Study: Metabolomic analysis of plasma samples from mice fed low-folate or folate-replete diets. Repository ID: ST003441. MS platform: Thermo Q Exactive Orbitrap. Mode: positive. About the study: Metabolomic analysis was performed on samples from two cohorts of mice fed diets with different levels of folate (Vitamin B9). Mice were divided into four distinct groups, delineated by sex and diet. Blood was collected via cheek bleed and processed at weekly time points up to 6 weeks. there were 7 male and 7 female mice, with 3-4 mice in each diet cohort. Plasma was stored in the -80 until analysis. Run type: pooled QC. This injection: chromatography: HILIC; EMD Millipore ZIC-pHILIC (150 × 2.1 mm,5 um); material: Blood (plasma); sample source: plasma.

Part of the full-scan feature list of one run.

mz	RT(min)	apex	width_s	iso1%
111.117	2.19	2.8e5	7	-
184.170	2.19	2.4e5	7	-
265.164	2.19	2.3e5	5	-
197.129	2.19	2.0e5	10	-
177.112	2.19	1.9e5	14	-
106.086	2.19	1.8e5	7	-
240.159	2.19	1.8e5	5	-
214.144	2.19	1.7e5	6	-
242.139	2.19	1.6e5	8	-
183.102	2.19	1.6e5	27	-
452.241	2.19	1.6e5	8	-
209.117	2.19	1.4e5	13	-
135.061	2.19	1.4e5	17	-
223.052	2.19	1.3e5	20	-
128.107	2.19	1.2e5	51	-
138.066	2.19	1.1e5	21	-
202.108	2.19	1.1e5	10	-
181.122	2.19	1.1e5	26	-
244.118	2.19	1.0e5	13	-
185.117	2.19	9.9e4	26	-
141.091	2.19	9.6e4	22	-
243.149	2.19	6.7e4	10	-
174.113	2.21	2.5e5	8	-
310.201	2.21	2.3e5	5	-
135.116	2.21	2.0e5	8	-
212.128	2.21	1.7e5	10	-
288.217	2.21	1.6e5	5	-
195.113	2.21	1.4e5	7	-
208.108	2.21	1.2e5	35	-
181.097	2.21	1.2e5	19	-
190.117	2.21	1.1e5	13	-
271.166	2.21	1.0e5	78	-
169.086	2.21	9.5e4	30	-
246.134	2.21	9.4e4	19	-
97.076	2.21	6.8e4	35	-
172.097	2.23	2.9e5	24	-
176.092	2.23	2.0e5	10	-
208.097	2.23	2.0e5	19	-
200.092	2.23	1.9e5	7	-
84.044	2.23	1.7e5	17	-
142.123	2.23	1.6e5	26	-
380.173	2.23	1.4e5	14	-
186.113	2.23	1.2e5	14	-
168.102	2.23	9.7e4	22	-
245.138	2.23	8.9e4	6	-
225.123	2.23	8.6e4	10	-
227.103	2.23	8.3e4	35	-
195.088	2.23	7.7e4	19	-
120.081	2.25	2.5e5	25	-
205.042	2.25	1.1e5	18	-
227.128	2.25	7.2e4	12	-
422.184	2.25	6.5e4	23	-
212.014	2.27	2.0e5	25	-
158.081	2.27	1.9e5	61	-
166.086	2.27	1.9e5	25	-
394.189	2.27	1.7e5	16	-
177.047	2.27	1.4e5	13	-
98.984	2.27	9.0e4	25	-
248.164	2.27	7.7e4	16	-
169.134	2.27	5.9e4	12	-
252.997	2.27	5.8e4	10	-
114.055	2.27	4.9e4	11	-
212.109	2.29	1.6e5	18	-
176.128	2.29	1.0e5	12	-
212.149	2.29	8.3e4	8	-
87.511	2.29	8.1e4	13	-
171.186	2.29	6.7e4	30	-
279.134	2.31	1.4e5	20	-
186.149	2.31	9.0e4	12	-
206.140	2.33	1.3e5	16	-
212.112	2.33	1.0e5	11	-
177.055	2.33	7.6e4	198	-
147.081	2.33	7.1e4	23	-
212.074	2.33	6.6e4	16	-
144.102	2.33	6.1e4	124	-
128.082	2.33	4.8e4	7	-
281.222	2.33	4.7e4	12	-
474.893	2.33	4.6e4	7	-
195.057	2.35	2.6e5	17	-
212.117	2.35	6.1e4	7	-
122.096	2.35	5.5e4	5	-
182.085	2.37	1.7e5	11	-
315.253	2.37	7.5e4	161	-
174.992	2.37	5.1e4	8	-
176.038	2.39	1.0e5	28	-
138.128	2.39	7.5e4	16	-
145.061	2.39	6.0e4	19	-
84.396	2.39	5.2e4	11	-
192.138	2.41	7.6e4	59	-
229.118	2.41	7.1e4	10	-
536.166	2.41	6.8e4	105	-
505.221	2.41	4.4e4	13	-
182.081	2.41	4.1e4	7	-
169.097	2.43	2.0e5	21	-
212.176	2.43	1.8e5	12	-
212.078	2.43	7.8e4	8	-
257.165	2.43	6.4e4	33	-
97.065	2.43	5.6e4	39	-
212.060	2.43	5.4e4	16	-
86.096	2.45	7.0e4	48	-
252.079	2.45	6.5e4	27	-
146.118	2.45	5.5e4	13	-
370.185	2.45	5.2e4	30	-
181.026	2.47	1.4e5	14	-
247.209	2.47	1.3e5	25	-
216.123	2.47	6.4e4	14	-
187.108	2.47	5.8e4	21	-
232.154	2.47	4.9e4	7	-
156.110	2.47	4.3e4	13	-
518.901	2.49	4.4e4	13	-
138.091	2.51	1.3e5	19	-
84.396	2.51	5.6e4	24	-
785.650	2.53	6.6e4	18	-
153.102	2.53	4.9e4	11	-
165.091	2.53	4.6e4	17	-
873.771	2.53	4.5e4	19	-
260.186	2.55	1.1e5	36	-
142.098	2.55	6.8e4	11	-
71.085	2.55	4.3e4	22	-
314.180	2.57	8.5e4	70	-
283.175	2.57	4.5e4	13	-
195.138	2.57	4.1e4	11	-
763.596	2.57	4.0e4	17	-
148.087	2.57	3.8e4	7	-
255.065	2.59	6.7e4	17	-
318.300	2.59	6.0e4	7	-
172.170	2.59	5.5e4	12	-
194.137	2.59	5.3e4	8	-
127.075	2.59	5.1e4	7	-
168.123	2.61	1.4e5	14	-
208.155	2.61	7.8e4	194	-
406.222	2.61	6.7e4	27	-
240.123	2.61	5.8e4	13	-
122.071	2.61	4.6e4	6	-
701.557	2.61	4.6e4	6	-
196.170	2.61	4.5e4	12	-
901.804	2.61	4.5e4	10	-
319.166	2.61	4.3e4	11	-
91.054	2.63	1.2e5	42	-
117.066	2.63	5.8e4	17	-
251.037	2.63	5.6e4	11	-
380.173	2.63	5.2e4	10	-
328.202	2.63	4.9e4	19	-
159.157	2.63	3.8e4	21	-
226.068	2.65	2.5e5	31	-
212.109	2.65	1.2e5	10	-
87.399	2.65	8.9e4	18	-
130.032	2.65	6.3e4	83	-
211.181	2.65	6.1e4	7	-
79.021	2.65	6.0e4	97	-
279.232	2.65	4.8e4	22	-
211.144	2.65	4.7e4	10	-
881.754	2.65	4.3e4	16	-
155.082	2.68	6.4e4	13	-
230.118	2.68	6.2e4	25	-
253.180	2.68	6.1e4	19	-
135.109	2.68	5.3e4	14	-
596.878	2.68	5.1e4	5	-
168.113	2.68	5.0e4	8	-
210.186	2.68	4.4e4	11	-
154.061	2.68	3.7e4	8	-
258.153	2.70	6.2e4	22	-
331.201	2.70	5.2e4	8	-
280.121	2.70	5.1e4	8	-
390.964	2.70	4.3e4	10	-
158.045	2.72	1.5e5	31	-
135.096	2.74	1.4e5	24	-
277.180	2.74	7.2e4	29	-
235.169	2.74	5.9e4	142	-
183.113	2.74	5.5e4	22	-
195.088	2.74	5.3e4	21	-
165.091	2.74	5.2e4	8	-
428.275	2.74	5.0e4	14	-
197.154	2.74	4.9e4	14	-
127.112	2.74	4.6e4	25	-
212.178	2.76	1.5e5	39	-
212.078	2.76	7.5e4	6	-
114.055	2.76	6.1e4	31	-
199.097	2.76	5.7e4	35	-
848.767	2.76	5.4e4	29	-
162.076	2.78	1.6e5	34	-
132.102	2.78	1.1e5	19	-
226.107	2.78	9.8e4	87	-
138.055	2.78	5.9e4	41	-
147.102	2.78	5.5e4	79	-
288.144	2.78	5.5e4	19	-
238.063	2.78	5.3e4	21	-
177.148	2.78	4.1e4	18	-
253.191	2.80	2.9e5	24	16
76.039	2.80	9.3e4	27	-
202.189	2.80	7.2e4	7	-
127.075	2.80	5.9e4	12	-
318.300	2.80	5.0e4	28	-
881.753	2.80	4.3e4	10	-
98.060	2.82	7.6e4	48	-
116.017	2.82	6.2e4	225	-
227.200	2.82	5.3e4	14	-
197.129	2.82	4.9e4	14	-
145.061	2.82	4.8e4	18	-
97.101	2.82	4.3e4	8	-
